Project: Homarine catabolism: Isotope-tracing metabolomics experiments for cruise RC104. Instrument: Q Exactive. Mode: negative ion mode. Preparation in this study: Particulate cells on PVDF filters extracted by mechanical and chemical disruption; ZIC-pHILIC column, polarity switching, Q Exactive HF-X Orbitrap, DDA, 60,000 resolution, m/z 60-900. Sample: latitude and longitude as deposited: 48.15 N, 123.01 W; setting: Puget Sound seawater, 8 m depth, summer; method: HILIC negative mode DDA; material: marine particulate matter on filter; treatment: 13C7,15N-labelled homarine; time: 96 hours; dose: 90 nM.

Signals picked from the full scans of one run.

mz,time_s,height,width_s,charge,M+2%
90.008,438,2.2e4,18,-,-
113.034,438,1.7e4,48,-,-
115.050,438,1.6e4,21,-,-
156.056,438,1.6e4,22,-,-
130.040,439,6.3e4,20,-,-
163.062,439,3.6e4,12,-,-
108.055,439,3.2e4,18,-,-
156.942,439,3.1e4,41,-,-
149.046,439,2.2e4,16,-,-
61.026,439,2.0e4,64,-,-
152.045,439,1.8e4,8,-,-
122.974,439,1.6e4,18,-,-
160.948,439,1.4e4,98,-,-
157.015,440,8.3e4,8,-,-
65.997,441,3.8e4,19,-,-
212.132,441,3.3e4,21,-,-
117.054,441,3.0e4,25,-,-
66.008,441,2.9e4,17,-,-
108.019,441,2.8e4,16,-,-
118.941,441,2.6e4,24,-,-
76.987,441,2.0e4,25,-,-
146.035,441,2.0e4,16,-,-
135.066,441,1.9e4,45,-,-
246.929,441,1.9e4,48,-,-
61.017,443,6.5e4,20,-,-
305.112,443,2.3e4,25,-,-
221.129,443,1.6e4,15,-,-
211.066,443,1.4e4,6,-,-
149.046,444,1.9e4,17,-,-
61.006,444,1.6e4,36,-,-
204.912,444,1.4e4,31,-,-
61.017,445,6.4e4,9,-,-
180.957,445,5.5e4,39,-,-
125.899,445,1.8e4,45,-,-
160.953,445,1.7e4,71,-,-
61.115,447,9.1e4,15,-,-
211.279,447,4.9e4,16,-,-
302.026,448,2.9e4,25,-,-
244.130,448,1.5e4,10,-,-
155.081,449,1.0e5,17,1,-
133.040,451,1.5e4,21,-,-
98.948,452,4.8e4,72,-,-
96.934,452,2.0e4,88,-,-
103.919,453,9.1e4,9,-,-
140.964,453,8.8e4,49,1,-
172.957,453,4.9e4,33,-,-
228.069,453,2.7e4,53,-,-
90.932,453,2.4e4,38,-,-
154.946,453,2.2e4,29,-,-
198.078,453,1.6e4,17,-,-
127.050,453,1.5e4,19,-,-
164.046,453,1.5e4,10,-,-
61.115,455,7.6e4,10,-,-
206.046,455,1.7e4,26,-,-
150.055,455,1.5e4,12,-,-
61.027,456,1.9e4,8,-,-
235.953,456,1.4e4,12,-,-
302.026,459,1.8e4,8,-,-
212.123,460,1.5e4,14,-,-
131.035,461,3.1e4,9,-,-
211.279,463,4.2e4,5,-,-
61.019,463,3.6e4,11,-,-
157.011,463,1.7e4,26,-,-
61.115,464,1.0e5,13,-,-
94.992,464,1.7e4,85,-,-
188.092,465,2.0e4,19,-,-
61.036,465,1.7e4,15,-,-
105.988,466,5.7e4,119,-,-
200.038,466,1.6e4,34,-,-
96.976,468,5.9e4,5,-,-
66.008,468,3.2e4,19,-,-
93.008,468,3.1e4,13,-,-
90.008,468,2.1e4,9,-,-
172.062,468,1.7e4,34,-,-
108.019,469,3.2e4,13,-,-
258.044,469,1.8e4,31,-,-
138.030,469,1.6e4,7,-,-
106.979,470,5.6e4,7,-,-
211.279,470,4.7e4,8,-,-
121.028,470,2.9e4,33,-,-
134.865,470,1.7e4,13,-,-
79.956,472,4.2e4,8,-,-
159.076,472,3.0e4,21,-,-
131.035,473,6.7e4,9,-,-
130.040,473,6.6e4,12,-,-
110.035,473,6.2e4,12,-,-
68.013,473,5.9e4,13,-,-
186.078,473,5.1e4,6,-,-
163.062,473,5.1e4,15,-,-
121.039,473,3.3e4,14,-,-
149.046,473,3.2e4,12,-,-
61.998,473,2.6e4,23,-,-
160.051,473,2.2e4,9,-,-
84.027,473,1.8e4,8,-,-
157.015,474,1.0e5,142,-,-
88.039,474,7.1e4,99,-,-
144.957,474,2.3e4,21,-,-
174.061,474,2.3e4,11,-,-
112.039,474,1.6e4,35,-,-
212.025,474,1.5e4,54,-,-
